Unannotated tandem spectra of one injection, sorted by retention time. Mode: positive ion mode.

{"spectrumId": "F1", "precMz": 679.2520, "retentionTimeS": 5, "productMz": [337.105, 338.109, 365.135, 366.138, 367.154, 391.083], "abundance": [53, 12, 100, 20, 3, 3]}

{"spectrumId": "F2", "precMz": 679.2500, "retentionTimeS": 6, "productMz": [337.104, 338.106, 365.136, 366.139, 367.140, 622.031], "abundance": [50, 14, 100, 20, 4, 3]}

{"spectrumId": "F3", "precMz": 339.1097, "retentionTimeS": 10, "productMz": [105.034, 149.011, 163.074, 215.023, 337.105], "abundance": [33, 5, 24, 6, 100]}

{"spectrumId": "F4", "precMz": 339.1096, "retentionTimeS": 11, "productMz": [105.034, 131.001, 149.060, 151.005, 163.075, 337.103, 339.113], "abundance": [27, 5, 5, 7, 19, 100, 6]}

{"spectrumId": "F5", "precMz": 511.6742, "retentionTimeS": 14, "productMz": [126.055, 138.055, 144.065, 168.065, 186.076, 187.045, 204.086, 245.050, 246.052, 263.061, 264.063, 305.071, 365.099, 383.105], "abundance": [14, 100, 11, 33, 21, 11, 39, 38, 10, 55, 12, 33, 13, 9]}

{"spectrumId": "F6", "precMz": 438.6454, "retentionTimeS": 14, "productMz": [126.055, 138.055, 143.019, 144.065, 161.029, 168.065, 186.076, 187.045, 203.040, 204.086, 245.050, 263.061, 264.063, 305.071], "abundance": [19, 100, 11, 18, 15, 30, 22, 14, 15, 25, 49, 51, 11, 16]}

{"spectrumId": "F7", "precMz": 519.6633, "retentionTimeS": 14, "productMz": [126.055, 138.055, 168.066, 177.005, 186.075, 204.087, 219.017, 261.027, 279.039, 280.041, 284.075, 321.049, 337.104, 447.135], "abundance": [17, 94, 34, 10, 24, 36, 14, 19, 100, 11, 10, 36, 17, 20]}

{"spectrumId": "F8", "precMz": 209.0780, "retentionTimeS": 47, "productMz": [77.041, 95.049, 105.035, 111.080, 115.007, 122.097, 137.082, 149.060, 159.035, 183.037], "abundance": [6, 15, 100, 5, 4, 5, 4, 34, 4, 4]}

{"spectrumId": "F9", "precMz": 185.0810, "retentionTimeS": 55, "productMz": [79.055, 91.056, 93.071, 95.049, 97.065, 111.081, 115.055, 117.059, 118.066, 125.060, 142.065, 143.073, 144.081, 146.059], "abundance": [12, 19, 14, 8, 20, 12, 37, 19, 100, 23, 30, 62, 28, 27]}

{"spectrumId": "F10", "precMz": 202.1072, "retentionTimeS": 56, "productMz": [91.055, 115.055, 117.059, 118.066, 125.061, 130.066, 132.081, 142.066, 143.073, 144.081, 146.061, 159.091, 170.060, 188.070], "abundance": [7, 22, 12, 94, 9, 23, 32, 20, 49, 45, 100, 15, 15, 12]}

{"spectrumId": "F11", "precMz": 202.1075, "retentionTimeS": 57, "productMz": [91.055, 115.054, 117.060, 118.066, 125.060, 130.065, 132.081, 142.065, 143.073, 144.081, 146.060, 159.091, 170.060, 188.072], "abundance": [9, 16, 10, 100, 4, 13, 27, 25, 46, 40, 74, 15, 14, 16]}

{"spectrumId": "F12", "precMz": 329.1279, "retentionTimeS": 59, "productMz": [105.034, 143.038, 149.060, 150.064, 161.049, 169.017, 171.088, 179.059, 187.027, 199.065, 205.038, 217.077, 223.049, 311.118], "abundance": [28, 3, 100, 4, 5, 7, 4, 4, 16, 7, 33, 9, 6, 4]}

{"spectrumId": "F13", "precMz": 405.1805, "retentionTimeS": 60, "productMz": [181.053, 188.068, 199.064, 200.069, 217.075, 218.079, 227.056, 235.086, 236.091, 245.070, 246.066, 263.080, 264.084, 341.165], "abundance": [6, 5, 34, 3, 100, 10, 5, 34, 5, 72, 3, 46, 4, 5]}

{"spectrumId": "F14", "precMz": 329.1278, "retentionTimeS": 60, "productMz": [105.034, 143.037, 149.060, 150.062, 161.050, 169.018, 179.060, 183.100, 187.028, 199.064, 205.039, 217.075, 223.049, 311.118], "abundance": [29, 3, 100, 2, 5, 6, 6, 3, 7, 5, 22, 11, 4, 4]}

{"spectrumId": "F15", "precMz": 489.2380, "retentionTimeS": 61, "productMz": [169.017, 180.091, 181.055, 187.028, 199.064, 205.038, 206.039, 217.075, 223.051, 235.085, 311.117, 312.122, 329.127, 330.132], "abundance": [6, 4, 4, 14, 6, 29, 4, 15, 6, 7, 31, 4, 100, 21]}

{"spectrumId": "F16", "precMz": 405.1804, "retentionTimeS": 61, "productMz": [188.076, 199.064, 200.067, 217.076, 218.080, 219.071, 227.057, 235.085, 236.086, 245.069, 246.076, 263.081, 264.083, 341.169], "abundance": [4, 39, 8, 100, 11, 4, 6, 42, 5, 84, 6, 39, 5, 8]}

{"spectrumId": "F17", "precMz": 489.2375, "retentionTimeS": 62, "productMz": [149.060, 169.018, 180.091, 187.027, 199.062, 205.039, 217.075, 218.079, 223.047, 235.083, 311.118, 329.128, 330.133, 331.121], "abundance": [10, 6, 11, 9, 12, 29, 17, 6, 5, 7, 26, 100, 17, 5]}

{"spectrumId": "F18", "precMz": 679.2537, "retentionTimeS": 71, "productMz": [337.106, 338.108, 339.106, 365.136, 366.141, 367.143], "abundance": [46, 11, 2, 100, 15, 3]}

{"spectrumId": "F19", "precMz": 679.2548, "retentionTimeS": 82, "productMz": [163.074, 337.105, 338.110, 365.138, 366.140, 367.144], "abundance": [3, 57, 8, 100, 23, 6]}

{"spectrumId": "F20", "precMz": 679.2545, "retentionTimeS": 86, "productMz": [291.088, 337.106, 338.109, 339.110, 365.138, 366.141, 367.140, 622.024], "abundance": [4, 48, 9, 2, 100, 26, 3, 2]}

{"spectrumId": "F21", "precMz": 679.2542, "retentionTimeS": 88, "productMz": [337.106, 338.108, 365.138, 366.141, 367.143, 385.103], "abundance": [51, 11, 100, 23, 4, 2]}

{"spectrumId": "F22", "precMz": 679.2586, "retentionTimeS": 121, "productMz": [337.106, 338.110, 365.139, 366.140, 367.145], "abundance": [51, 13, 100, 25, 3]}

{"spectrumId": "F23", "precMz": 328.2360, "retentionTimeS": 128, "productMz": [77.040, 89.063, 95.050, 105.034, 133.084, 149.061, 185.051, 199.028, 203.060, 217.042, 221.072, 235.056, 283.173], "abundance": [6, 7, 5, 36, 8, 100, 7, 5, 11, 10, 6, 5, 5]}

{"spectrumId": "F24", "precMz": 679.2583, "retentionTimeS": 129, "productMz": [337.107, 338.112, 365.139, 366.141, 367.149, 391.085], "abundance": [54, 12, 100, 24, 3, 2]}

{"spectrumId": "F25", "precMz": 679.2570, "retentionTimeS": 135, "productMz": [243.099, 337.107, 338.113, 339.113, 365.055, 365.139, 366.103, 366.142, 367.143], "abundance": [2, 51, 11, 3, 2, 100, 2, 22, 3]}

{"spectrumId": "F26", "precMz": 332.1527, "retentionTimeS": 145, "productMz": [95.053, 105.035, 149.061, 150.065, 167.073, 261.064], "abundance": [2, 20, 100, 10, 3, 2]}

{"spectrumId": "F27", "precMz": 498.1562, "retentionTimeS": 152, "productMz": [133.051, 153.057, 154.063, 167.072, 170.060, 185.083, 186.086, 194.059, 197.082, 209.083, 227.094, 251.127, 259.067, 403.097], "abundance": [6, 26, 8, 6, 6, 100, 10, 6, 9, 10, 6, 7, 6, 4]}

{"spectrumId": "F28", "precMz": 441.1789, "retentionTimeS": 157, "productMz": [136.078, 149.061, 185.043, 201.042, 204.046, 204.076, 217.074, 229.072, 251.126, 252.129, 253.132, 261.070, 301.094, 441.180], "abundance": [3, 4, 3, 4, 3, 3, 3, 3, 7, 7, 4, 6, 3, 100]}

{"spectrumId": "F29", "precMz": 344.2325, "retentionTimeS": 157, "productMz": [87.047, 89.062, 90.068, 105.035, 106.039, 133.087, 134.091, 163.078, 164.082, 177.114, 183.079, 186.153, 283.179, 327.208], "abundance": [5, 100, 4, 36, 4, 65, 5, 34, 5, 22, 3, 5, 4, 11]}

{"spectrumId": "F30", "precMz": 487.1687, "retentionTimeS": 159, "productMz": [209.081, 210.083, 226.030, 241.144, 261.067, 299.120, 299.152, 301.077, 302.079, 303.077, 485.212], "abundance": [41, 4, 3, 3, 3, 2, 3, 100, 13, 5, 3]}

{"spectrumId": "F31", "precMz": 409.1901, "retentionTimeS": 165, "productMz": [164.110, 194.120, 196.136, 212.131, 230.142, 258.140, 277.194, 323.202, 324.206, 353.208, 371.223, 391.198, 407.192, 409.191], "abundance": [14, 3, 6, 8, 17, 4, 3, 16, 4, 4, 5, 12, 5, 100]}

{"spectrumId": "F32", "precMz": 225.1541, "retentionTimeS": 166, "productMz": [91.057, 95.061, 96.070, 105.034, 109.078, 119.086, 123.091, 135.089, 136.103, 149.102, 179.157, 180.163, 207.152, 208.155], "abundance": [3, 8, 26, 4, 14, 5, 4, 3, 3, 3, 31, 4, 100, 7]}

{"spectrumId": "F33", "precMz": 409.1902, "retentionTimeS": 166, "productMz": [86.098, 106.031, 124.041, 164.107, 165.114, 210.113, 212.129, 230.140, 323.199, 324.206, 371.226, 391.201, 392.202, 409.192], "abundance": [8, 12, 22, 11, 10, 9, 15, 35, 27, 10, 8, 32, 8, 100]}

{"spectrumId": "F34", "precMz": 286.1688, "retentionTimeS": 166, "productMz": [70.067, 126.057, 128.073, 142.089, 144.068, 145.070, 154.051, 172.063, 173.066, 235.146, 240.164, 266.147, 267.170, 284.160], "abundance": [5, 10, 14, 7, 42, 5, 6, 100, 7, 5, 13, 6, 4, 9]}

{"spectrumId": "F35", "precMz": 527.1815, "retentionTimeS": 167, "productMz": [220.073, 221.084, 265.145, 267.124, 281.138, 283.157, 284.159, 300.114, 329.089, 337.118, 338.112, 465.180, 467.160, 527.182], "abundance": [11, 7, 7, 12, 6, 23, 5, 5, 13, 5, 6, 14, 10, 100]}

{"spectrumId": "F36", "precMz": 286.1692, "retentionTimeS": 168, "productMz": [99.045, 125.062, 126.056, 128.071, 144.068, 145.070, 149.098, 153.057, 154.054, 168.081, 172.062, 240.163, 266.147, 284.161], "abundance": [8, 12, 16, 11, 44, 10, 8, 19, 12, 16, 100, 9, 11, 20]}

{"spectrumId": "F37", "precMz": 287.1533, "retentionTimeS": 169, "productMz": [103.056, 105.072, 107.051, 126.057, 135.082, 144.068, 149.061, 163.078, 167.073, 168.077, 172.062, 180.080, 193.087, 195.104], "abundance": [6, 4, 25, 5, 20, 11, 4, 34, 100, 13, 17, 6, 6, 19]}

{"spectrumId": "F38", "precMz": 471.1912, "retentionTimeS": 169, "productMz": [181.053, 185.045, 201.041, 203.053, 234.089, 235.095, 244.081, 259.083, 277.110, 283.155, 440.171, 441.179, 469.175, 471.191], "abundance": [5, 4, 2, 3, 26, 5, 4, 7, 3, 2, 3, 5, 2, 100]}

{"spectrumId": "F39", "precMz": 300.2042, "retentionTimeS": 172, "productMz": [81.072, 84.083, 95.052, 99.047, 102.093, 115.042, 123.117, 143.097, 145.052, 159.067, 202.111, 216.126, 227.142, 245.154], "abundance": [18, 17, 13, 30, 25, 29, 35, 89, 69, 68, 100, 83, 17, 53]}

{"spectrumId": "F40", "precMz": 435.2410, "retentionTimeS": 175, "productMz": [108.047, 151.040, 159.092, 162.094, 164.110, 180.104, 198.117, 222.118, 240.126, 258.137, 259.141, 303.092, 321.186, 381.207], "abundance": [14, 21, 25, 17, 97, 34, 18, 16, 14, 100, 13, 22, 40, 36]}

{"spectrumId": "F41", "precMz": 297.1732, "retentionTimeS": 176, "productMz": [99.046, 121.067, 135.083, 159.080, 179.067, 179.122, 181.053, 193.085, 215.024, 237.034, 261.165, 279.171, 295.159, 297.173], "abundance": [6, 5, 4, 4, 4, 7, 16, 6, 6, 5, 7, 13, 7, 100]}

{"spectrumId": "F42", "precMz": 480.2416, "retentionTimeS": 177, "productMz": [164.110, 188.074, 194.119, 196.136, 205.100, 212.131, 230.142, 231.146, 283.113, 396.198, 397.199, 426.209, 444.220, 462.232], "abundance": [25, 23, 10, 12, 12, 21, 100, 12, 8, 49, 13, 14, 32, 9]}

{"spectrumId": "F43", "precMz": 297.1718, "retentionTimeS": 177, "productMz": [109.067, 125.060, 135.046, 137.061, 149.062, 165.095, 173.096, 233.167, 257.083, 261.164, 279.162, 295.122, 295.156, 297.171], "abundance": [7, 8, 8, 9, 12, 10, 8, 13, 7, 15, 14, 7, 25, 100]}

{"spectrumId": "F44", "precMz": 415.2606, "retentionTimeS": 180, "productMz": [89.062, 133.088, 177.115, 202.110, 213.049, 225.111, 231.059, 239.127, 241.105, 247.027, 249.070, 259.087, 277.102, 413.193], "abundance": [100, 67, 16, 9, 9, 12, 13, 15, 9, 7, 20, 14, 9, 7]}

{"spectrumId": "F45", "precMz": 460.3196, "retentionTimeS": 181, "productMz": [133.088, 213.046, 229.080, 231.058, 233.084, 247.086, 249.069, 250.071, 259.086, 271.118, 287.085, 305.094, 306.099, 458.192], "abundance": [11, 15, 5, 51, 6, 8, 60, 7, 5, 7, 50, 100, 11, 13]}

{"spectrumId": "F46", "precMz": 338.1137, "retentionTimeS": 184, "productMz": [95.088, 105.037, 121.064, 135.085, 151.074, 173.065, 181.054, 193.135, 199.071, 217.078, 235.088, 237.162, 259.142, 338.117], "abundance": [37, 53, 36, 46, 52, 34, 39, 37, 39, 61, 87, 49, 70, 100]}

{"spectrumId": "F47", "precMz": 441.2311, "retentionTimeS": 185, "productMz": [120.083, 171.084, 198.095, 202.089, 210.115, 228.105, 230.122, 246.116, 264.128, 279.175, 357.187, 358.191, 387.200, 405.210], "abundance": [71, 13, 38, 15, 18, 14, 16, 28, 74, 19, 100, 27, 21, 45]}

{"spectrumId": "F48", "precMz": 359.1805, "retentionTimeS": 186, "productMz": [105.036, 139.079, 151.042, 163.078, 164.081, 181.055, 199.067, 215.062, 217.079, 218.081, 233.073, 235.090, 236.092, 253.097], "abundance": [33, 4, 4, 47, 5, 12, 34, 11, 100, 8, 27, 97, 5, 5]}

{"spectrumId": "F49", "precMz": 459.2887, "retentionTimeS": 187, "productMz": [87.047, 89.063, 90.065, 107.072, 133.088, 134.092, 177.116, 181.052, 215.063, 227.128, 251.134, 253.107, 253.144, 299.126], "abundance": [5, 100, 6, 5, 87, 5, 28, 3, 3, 5, 4, 4, 8, 3]}

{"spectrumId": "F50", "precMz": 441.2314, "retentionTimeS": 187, "productMz": [120.083, 171.082, 198.095, 210.116, 228.106, 230.122, 246.117, 264.127, 279.173, 311.182, 357.187, 358.191, 387.199, 405.210], "abundance": [52, 11, 54, 16, 14, 14, 22, 58, 12, 13, 100, 23, 16, 36]}

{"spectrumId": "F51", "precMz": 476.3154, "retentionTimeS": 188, "productMz": [89.062, 103.042, 107.070, 133.088, 134.091, 177.115, 221.142, 233.080, 249.117, 251.132, 265.109, 265.148, 267.159, 459.291], "abundance": [100, 7, 5, 100, 5, 36, 5, 8, 8, 5, 6, 5, 8, 11]}

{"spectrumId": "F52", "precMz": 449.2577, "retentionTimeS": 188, "productMz": [86.099, 140.110, 178.126, 179.129, 186.115, 194.121, 212.132, 236.131, 254.143, 272.154, 273.158, 335.202, 395.225, 413.235], "abundance": [11, 13, 100, 14, 24, 36, 13, 13, 15, 82, 11, 27, 27, 16]}

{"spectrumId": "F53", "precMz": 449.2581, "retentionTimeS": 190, "productMz": [86.100, 140.108, 178.126, 179.129, 186.115, 194.120, 212.132, 236.132, 254.143, 272.155, 273.152, 335.202, 395.227, 413.238], "abundance": [10, 11, 100, 10, 21, 31, 10, 12, 17, 79, 10, 21, 32, 12]}

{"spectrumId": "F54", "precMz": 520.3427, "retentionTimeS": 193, "productMz": [87.047, 89.062, 90.067, 124.041, 131.072, 133.088, 134.091, 177.115, 221.143, 265.166, 268.089, 337.112, 503.318, 504.320], "abundance": [5, 70, 3, 4, 4, 100, 9, 37, 8, 3, 3, 5, 15, 5]}

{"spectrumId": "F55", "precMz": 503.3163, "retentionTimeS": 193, "productMz": [87.047, 89.062, 131.072, 133.089, 134.091, 177.116, 181.051, 221.141, 261.115, 265.111, 265.145, 267.160, 291.125, 323.157], "abundance": [12, 93, 5, 100, 6, 22, 7, 5, 5, 10, 11, 4, 7, 5]}

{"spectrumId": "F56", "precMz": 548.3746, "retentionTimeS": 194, "productMz": [89.061, 133.089, 177.116, 250.076, 265.146, 268.088, 283.158, 291.125, 305.143, 307.156, 323.151, 337.110, 338.116, 503.322], "abundance": [25, 53, 26, 18, 18, 48, 18, 20, 19, 78, 75, 100, 21, 22]}

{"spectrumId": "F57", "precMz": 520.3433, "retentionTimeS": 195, "productMz": [89.063, 103.042, 133.089, 177.116, 219.105, 265.114, 265.144, 291.127, 293.141, 295.155, 307.158, 323.150, 337.111, 503.315], "abundance": [78, 11, 100, 44, 12, 11, 14, 17, 21, 13, 17, 13, 16, 15]}

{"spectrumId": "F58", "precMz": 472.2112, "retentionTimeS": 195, "productMz": [158.086, 211.138, 233.079, 247.089, 251.129, 265.112, 265.148, 275.087, 390.242, 454.200, 455.208, 469.213, 469.249, 472.211], "abundance": [5, 6, 5, 10, 12, 6, 6, 9, 7, 43, 9, 7, 9, 100]}

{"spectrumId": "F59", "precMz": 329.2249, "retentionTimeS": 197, "productMz": [95.087, 105.037, 109.104, 116.074, 137.062, 137.099, 149.062, 151.078, 155.110, 175.122, 225.094, 227.112, 253.091, 329.226], "abundance": [10, 26, 14, 9, 24, 14, 100, 16, 53, 28, 8, 10, 10, 28]}

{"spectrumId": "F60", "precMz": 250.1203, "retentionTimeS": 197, "productMz": [128.064, 129.073, 131.088, 141.072, 142.080, 144.060, 157.068, 159.084, 170.076, 172.055, 187.077, 189.056, 203.074, 204.081], "abundance": [57, 99, 38, 58, 31, 54, 60, 100, 48, 30, 37, 39, 36, 53]}

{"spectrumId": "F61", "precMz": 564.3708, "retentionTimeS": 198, "productMz": [87.047, 89.062, 131.074, 133.089, 134.092, 177.116, 178.119, 221.144, 307.155, 323.153, 337.113, 547.345, 548.346, 564.375], "abundance": [5, 56, 4, 100, 5, 42, 5, 6, 4, 5, 11, 19, 5, 4]}

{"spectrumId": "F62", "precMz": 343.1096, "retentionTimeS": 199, "productMz": [85.033, 95.051, 97.031, 105.036, 140.050, 153.058, 155.073, 163.079, 171.069, 181.053, 182.055, 199.064, 225.116, 341.202], "abundance": [3, 2, 3, 20, 12, 7, 5, 20, 5, 100, 8, 4, 3, 5]}

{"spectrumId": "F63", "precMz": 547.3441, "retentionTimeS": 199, "productMz": [87.047, 89.062, 133.089, 134.092, 177.116, 191.146, 267.162, 283.158, 285.136, 293.148, 307.122, 307.157, 319.115, 337.112], "abundance": [8, 74, 100, 11, 30, 9, 10, 9, 38, 20, 9, 26, 20, 44]}

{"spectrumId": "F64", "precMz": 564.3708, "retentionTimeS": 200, "productMz": [89.063, 133.089, 177.115, 249.116, 267.162, 287.122, 301.104, 307.158, 317.081, 319.113, 321.138, 323.153, 337.111, 547.343], "abundance": [67, 100, 38, 37, 73, 14, 13, 20, 8, 42, 20, 24, 20, 15]}

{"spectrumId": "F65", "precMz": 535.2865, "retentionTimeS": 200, "productMz": [109.104, 119.089, 133.104, 135.120, 136.123, 137.099, 151.152, 175.152, 181.053, 193.163, 194.166, 211.174, 212.177, 267.162], "abundance": [21, 7, 9, 34, 5, 13, 9, 23, 5, 47, 7, 100, 14, 12]}

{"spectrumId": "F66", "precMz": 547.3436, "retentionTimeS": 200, "productMz": [89.063, 133.090, 245.074, 263.085, 267.163, 285.133, 287.121, 301.104, 305.142, 307.158, 319.114, 320.116, 337.114, 545.278], "abundance": [14, 15, 14, 24, 100, 10, 8, 26, 20, 44, 82, 11, 28, 27]}

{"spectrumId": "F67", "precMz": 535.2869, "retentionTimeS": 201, "productMz": [109.104, 119.088, 135.120, 137.098, 151.152, 175.152, 181.053, 193.162, 211.173, 212.177, 267.162, 268.164, 291.127, 293.142], "abundance": [32, 11, 47, 12, 12, 33, 51, 68, 100, 15, 71, 11, 12, 12]}

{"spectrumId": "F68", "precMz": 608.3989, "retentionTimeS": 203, "productMz": [87.048, 89.062, 133.089, 134.093, 177.116, 178.120, 221.143, 267.162, 268.165, 365.145, 367.178, 591.372, 592.376, 608.400], "abundance": [4, 46, 100, 8, 37, 5, 9, 47, 7, 8, 4, 22, 8, 11]}

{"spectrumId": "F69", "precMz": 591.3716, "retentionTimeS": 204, "productMz": [87.047, 89.062, 133.089, 134.092, 175.096, 177.116, 267.162, 275.091, 301.134, 337.117, 343.149, 347.151, 349.168, 351.185], "abundance": [5, 66, 100, 6, 4, 34, 30, 5, 6, 7, 4, 5, 6, 6]}

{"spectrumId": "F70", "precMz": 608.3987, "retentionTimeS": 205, "productMz": [89.063, 133.089, 177.116, 181.052, 267.161, 268.167, 291.126, 363.148, 365.144, 365.200, 367.181, 367.218, 591.375, 608.397], "abundance": [37, 66, 23, 5, 100, 13, 5, 9, 16, 7, 10, 13, 10, 5]}

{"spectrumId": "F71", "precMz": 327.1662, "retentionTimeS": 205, "productMz": [121.067, 131.053, 133.068, 137.063, 138.067, 151.079, 163.079, 185.054, 203.063, 229.079, 247.091, 283.127, 301.139, 325.206], "abundance": [12, 16, 19, 100, 12, 15, 29, 11, 14, 21, 22, 19, 22, 31]}

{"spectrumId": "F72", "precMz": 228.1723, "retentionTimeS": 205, "productMz": [81.073, 93.072, 95.088, 97.066, 99.046, 105.072, 107.089, 109.067, 109.104, 123.083, 125.100, 133.105, 135.084, 151.115], "abundance": [30, 28, 33, 25, 18, 36, 39, 21, 72, 69, 34, 58, 21, 100]}

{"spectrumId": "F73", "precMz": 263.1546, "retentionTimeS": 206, "productMz": [79.057, 81.073, 83.089, 93.072, 97.104, 107.088, 125.099, 126.103, 135.083, 153.095, 171.106, 189.116, 227.133, 245.144], "abundance": [12, 19, 37, 7, 77, 33, 100, 10, 17, 9, 27, 42, 24, 11]}

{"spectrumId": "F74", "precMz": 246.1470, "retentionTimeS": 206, "productMz": [79.058, 81.073, 83.052, 83.089, 91.057, 97.104, 107.089, 117.073, 121.067, 125.100, 135.083, 171.106, 189.114, 227.132], "abundance": [32, 37, 13, 54, 13, 94, 55, 11, 20, 100, 14, 20, 39, 14]}

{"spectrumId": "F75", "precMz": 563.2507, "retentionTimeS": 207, "productMz": [227.063, 245.075, 247.099, 263.086, 267.163, 285.136, 301.103, 302.105, 305.143, 319.113, 320.118, 321.130, 337.116, 563.249], "abundance": [3, 13, 7, 23, 7, 3, 42, 5, 4, 100, 14, 3, 3, 7]}

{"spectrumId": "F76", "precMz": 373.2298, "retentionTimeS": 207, "productMz": [107.088, 109.067, 109.104, 121.104, 133.104, 134.108, 135.083, 135.119, 137.099, 138.102, 149.136, 173.137, 191.147, 209.159], "abundance": [11, 6, 6, 11, 100, 13, 27, 6, 89, 10, 27, 8, 30, 8]}

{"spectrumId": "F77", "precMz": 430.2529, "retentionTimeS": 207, "productMz": [115.042, 123.120, 133.105, 137.097, 159.069, 216.128, 217.132, 227.063, 245.075, 263.085, 301.101, 319.112, 427.278, 430.254], "abundance": [9, 11, 8, 9, 33, 100, 12, 10, 16, 16, 7, 15, 7, 8]}

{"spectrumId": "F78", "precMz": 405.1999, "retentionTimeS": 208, "productMz": [107.051, 123.047, 131.052, 133.068, 137.064, 151.079, 161.063, 163.079, 167.074, 168.078, 179.074, 181.090, 193.090, 219.105], "abundance": [3, 4, 3, 4, 3, 3, 8, 11, 100, 9, 3, 4, 13, 5]}

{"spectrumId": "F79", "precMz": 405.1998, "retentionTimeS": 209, "productMz": [105.073, 121.068, 135.084, 149.062, 151.080, 161.065, 163.079, 167.073, 168.077, 181.053, 193.088, 219.105, 233.089, 405.200], "abundance": [4, 6, 5, 5, 6, 10, 12, 100, 7, 5, 10, 7, 5, 6]}

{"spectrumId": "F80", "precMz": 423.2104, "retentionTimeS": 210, "productMz": [163.079, 167.074, 168.078, 173.065, 174.066, 180.995, 187.078, 193.091, 201.096, 206.095, 217.091, 245.074, 421.230, 423.205], "abundance": [10, 100, 9, 7, 7, 6, 5, 9, 6, 6, 6, 5, 7, 22]}

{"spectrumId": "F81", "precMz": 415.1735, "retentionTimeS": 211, "productMz": [167.074, 173.063, 189.048, 205.091, 209.054, 217.090, 227.064, 228.068, 245.075, 246.079, 263.086, 264.089, 281.096, 415.173], "abundance": [5, 6, 5, 7, 6, 5, 29, 2, 91, 10, 100, 10, 6, 8]}

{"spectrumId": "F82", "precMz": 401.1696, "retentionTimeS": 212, "productMz": [167.074, 211.098, 212.102, 217.091, 229.097, 230.100, 231.090, 247.106, 249.097, 272.157, 337.168, 355.179, 383.174, 399.201], "abundance": [6, 100, 9, 4, 11, 3, 3, 9, 8, 9, 5, 6, 13, 6]}

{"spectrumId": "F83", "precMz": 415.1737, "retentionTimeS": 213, "productMz": [133.103, 189.049, 209.052, 227.064, 228.069, 245.075, 246.078, 263.086, 264.090, 281.097, 415.173], "abundance": [2, 4, 6, 30, 3, 86, 10, 100, 10, 8, 6]}

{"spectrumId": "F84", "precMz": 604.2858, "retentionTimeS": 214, "productMz": [181.053, 227.065, 245.075, 246.080, 263.086, 264.091, 281.096, 307.158, 415.174, 416.177, 417.180, 433.183], "abundance": [4, 7, 28, 3, 63, 7, 5, 2, 100, 18, 4, 5]}

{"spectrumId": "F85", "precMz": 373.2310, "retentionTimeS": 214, "productMz": [95.088, 107.088, 109.104, 119.088, 123.083, 133.104, 135.120, 137.099, 149.136, 151.115, 151.152, 175.152, 193.163, 211.174], "abundance": [16, 13, 77, 15, 14, 43, 100, 57, 18, 18, 31, 48, 88, 77]}

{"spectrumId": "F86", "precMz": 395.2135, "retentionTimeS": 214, "productMz": [109.106, 133.104, 135.120, 137.099, 177.012, 193.163, 215.100, 227.061, 245.077, 263.087, 285.142, 327.154, 393.197, 395.214], "abundance": [2, 1, 2, 1, 1, 3, 1, 2, 3, 4, 1, 1, 12, 100]}

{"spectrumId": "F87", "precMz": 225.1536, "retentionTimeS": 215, "productMz": [98.978, 109.104, 116.989, 123.083, 133.103, 134.998, 135.083, 137.099, 149.099, 150.108, 159.000, 177.012, 193.165, 207.144], "abundance": [100, 25, 67, 88, 16, 20, 15, 39, 19, 15, 47, 33, 22, 54]}

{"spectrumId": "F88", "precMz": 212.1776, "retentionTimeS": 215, "productMz": [67.057, 81.074, 95.052, 95.088, 105.035, 105.072, 107.089, 109.068, 109.104, 123.083, 133.105, 135.120, 137.099, 151.116], "abundance": [21, 31, 20, 48, 21, 31, 40, 29, 100, 47, 29, 52, 27, 52]}

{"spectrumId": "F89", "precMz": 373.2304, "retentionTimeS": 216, "productMz": [95.088, 109.068, 109.104, 119.089, 123.083, 133.104, 135.120, 137.099, 149.136, 151.115, 151.152, 175.152, 193.163, 211.174], "abundance": [17, 12, 75, 15, 13, 23, 100, 36, 13, 16, 33, 44, 84, 74]}

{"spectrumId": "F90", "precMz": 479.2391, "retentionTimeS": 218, "productMz": [107.052, 108.055, 121.068, 133.068, 134.073, 145.068, 147.084, 149.063, 161.100, 173.063, 187.116, 188.119, 281.161, 282.162], "abundance": [100, 7, 5, 28, 3, 6, 15, 7, 8, 5, 32, 5, 16, 3]}

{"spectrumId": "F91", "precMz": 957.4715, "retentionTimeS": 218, "productMz": [107.052, 108.055, 133.068, 147.084, 151.079, 161.100, 187.116, 188.119, 281.160, 282.164, 299.171, 300.173, 317.183, 318.185], "abundance": [73, 5, 17, 11, 4, 8, 39, 6, 100, 21, 34, 5, 22, 5]}

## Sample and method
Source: Homo sapiens
MS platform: maXis
Preparation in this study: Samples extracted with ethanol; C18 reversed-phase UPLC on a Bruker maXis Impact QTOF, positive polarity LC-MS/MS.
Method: C18 RP-UPLC maXis Impact positive mode
Material: feces
Clinical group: healthy late preterm infant
Accession: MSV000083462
